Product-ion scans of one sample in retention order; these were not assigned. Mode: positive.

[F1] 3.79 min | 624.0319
low: 558.013 393.968 475.991 624.031 413.976 455.985
mid: 540.005 477.987
high: 622.028

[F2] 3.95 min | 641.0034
high: 602.022 582.013 135.002 147.996 507.500 603.018 413.074 532.115 202.995 211.102 518.011 445.861 471.756 191.004 291.978 452.936 280.977 574.130 361.906 409.840 301.902 475.502

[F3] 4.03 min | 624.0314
low: 558.017 477.989 393.970 624.032 475.991 455.987
mid: 540.005
high: 622.028

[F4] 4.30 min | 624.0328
low: 558.013 477.987 475.993 455.985 624.032 393.970 541.009 413.977
mid: 540.005
high: 622.028

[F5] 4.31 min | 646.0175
mid: 445.962 101.117 459.563 316.983 564.471 511.948 564.599 485.804 214.959 433.919 506.039 539.245 242.159 227.098 358.367 422.892 232.927 228.134 396.240 436.007 444.483
high: 644.011

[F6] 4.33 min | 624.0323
low: 477.987 558.016 393.968 475.992 624.033 455.986 415.971 541.006 413.978
mid: 540.005
high: 622.028

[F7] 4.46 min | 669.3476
low: 215.142 543.236 168.092 415.257 274.100 550.613 101.068 304.147
mid: 187.144 540.008 201.122 333.176 369.184 138.128 476.010 477.978 154.073 614.313 470.227 625.029
high: 622.025 623.030

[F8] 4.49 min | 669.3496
mid: 623.031 457.863 477.991 624.039 187.141 194.000 393.972 453.508 357.109 412.904 409.429 515.209 413.482 415.968 412.475 453.466 455.940 541.024 549.031 174.110 226.113
high: 622.027

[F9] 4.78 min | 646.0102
mid: 438.967 420.428 444.790 450.496 597.345 309.141 519.424 358.201 413.151 247.030 493.904 554.220 171.117 243.133 448.837 514.884 555.251 142.074 436.917 446.399 471.211
high: 644.013

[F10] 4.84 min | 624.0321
low: 558.016 624.032 475.993 393.970 415.973 413.974
mid: 540.005 477.990
high: 622.028

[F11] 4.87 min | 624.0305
low: 558.016 477.988 393.970 624.032 455.985 475.994
mid: 540.005
high: 622.028

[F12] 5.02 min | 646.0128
mid: 380.931 499.048 358.789 516.923 639.854 177.907 559.640 476.992 173.127 385.858 332.087 523.118 567.350 564.041 426.883 476.827 539.356 157.130 357.023 391.236 120.077
high: 644.004

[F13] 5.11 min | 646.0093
mid: 450.901 480.952 622.033 646.014 189.081 451.396 512.268 384.971 581.401 323.934 400.909 426.879 267.003 463.913 360.419 410.203 534.831 550.674 321.103 423.885 544.457
high: 644.006

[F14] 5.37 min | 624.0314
low: 477.988 558.015 393.970 475.993 624.033 413.976 455.988
mid: 540.006
high: 622.029

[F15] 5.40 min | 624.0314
low: 558.015 477.988 624.029 475.992 541.010 393.968 413.975 455.985
mid: 540.005
high: 622.028

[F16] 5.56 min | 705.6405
mid: 244.091 370.202 453.797 120.081 195.113 622.022 644.009 483.301
high: 129.101 149.074 136.077 102.056 260.104 187.090 186.125 104.052 385.274 215.138 197.127 300.114 175.116 668.906

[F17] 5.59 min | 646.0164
mid: 622.018 489.994 542.267 600.292 587.531 414.236 568.859 482.546 393.152 319.974 397.866 644.252 286.134 296.155 486.994 548.290 582.030 359.095 387.236 491.819 323.224
high: 644.010

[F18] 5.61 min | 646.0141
mid: 445.193 281.828 467.282 299.167 384.070 487.670 536.633 517.462 499.062 143.029 216.032 298.191 221.089 384.761 226.083 387.294 531.899 551.847 566.296 211.154 377.445
high: 644.013

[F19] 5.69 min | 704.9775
mid: 401.165 557.297 243.131 361.688 373.180 604.381 184.109 181.094 644.012 142.123 475.264 104.051 136.075 149.074
high: 129.101 260.106 120.078 187.142 460.768 110.066 201.124 261.102

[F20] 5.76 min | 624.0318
low: 477.988 558.014 393.970 475.994 624.030 415.973 413.979 455.986
mid: 540.007
high: 622.029

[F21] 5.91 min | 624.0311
low: 477.988 558.017 475.991 624.031 393.971 455.985
mid: 540.004
high: 622.028

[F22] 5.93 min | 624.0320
low: 558.015 475.991 393.970 624.032 455.985 413.976 415.969
mid: 540.005 477.989
high: 622.029

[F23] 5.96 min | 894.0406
mid: 240.130 407.169 631.420 718.421 825.501 146.059 129.064 575.371
high: 129.100 104.052 717.444 242.149 342.125 174.058 120.077 288.097 216.095 825.016 824.499 234.126 455.212 717.928

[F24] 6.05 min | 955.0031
high: 717.434 120.079 824.497 129.103 216.097 104.052 773.985 172.071 187.141 824.990 198.085 342.134 940.535 174.058 215.139 844.391 217.094 622.025 288.103 391.164 262.113 345.147

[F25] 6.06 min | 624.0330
low: 558.015 393.971 455.985 624.034 475.993 415.974 331.954 413.976
mid: 540.005 477.988
high: 622.029

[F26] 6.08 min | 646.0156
mid: 120.079 497.305 429.239 282.065 546.204 639.673 446.883 460.358 224.983 281.975 409.204 559.857 470.249 379.439 387.181 490.514 495.680 573.963 602.385 412.209 622.052
high: 644.010

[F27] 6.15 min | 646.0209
mid: 622.035 475.282 417.959 221.954 129.099 422.168 516.774 328.962 496.168 455.945 99.987 626.299 632.851 443.486 498.538 243.151 306.959 284.105 336.848 408.303 551.576
high: 644.006

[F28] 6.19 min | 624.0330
low: 558.015 393.969 455.988 624.033 475.993 415.974
mid: 540.004 477.987
high: 622.029

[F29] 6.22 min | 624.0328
low: 393.968 455.985 558.014 475.992 413.976 331.955 624.030 415.971
mid: 540.005 477.990
high: 622.029

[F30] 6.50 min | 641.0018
high: 602.025 622.044 487.251 231.150 469.196 481.310 452.310 523.300 105.061 305.106 638.004 563.455 603.153 393.164 456.816 183.130 360.386 556.842 186.088 485.818 545.261 143.081

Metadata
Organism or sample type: Mus musculus
Instrument: maXis
Study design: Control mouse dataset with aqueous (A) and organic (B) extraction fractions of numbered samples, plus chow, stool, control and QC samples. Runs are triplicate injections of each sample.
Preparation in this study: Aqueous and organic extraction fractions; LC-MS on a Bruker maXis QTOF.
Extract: aqueous
Study: Mouse dataset
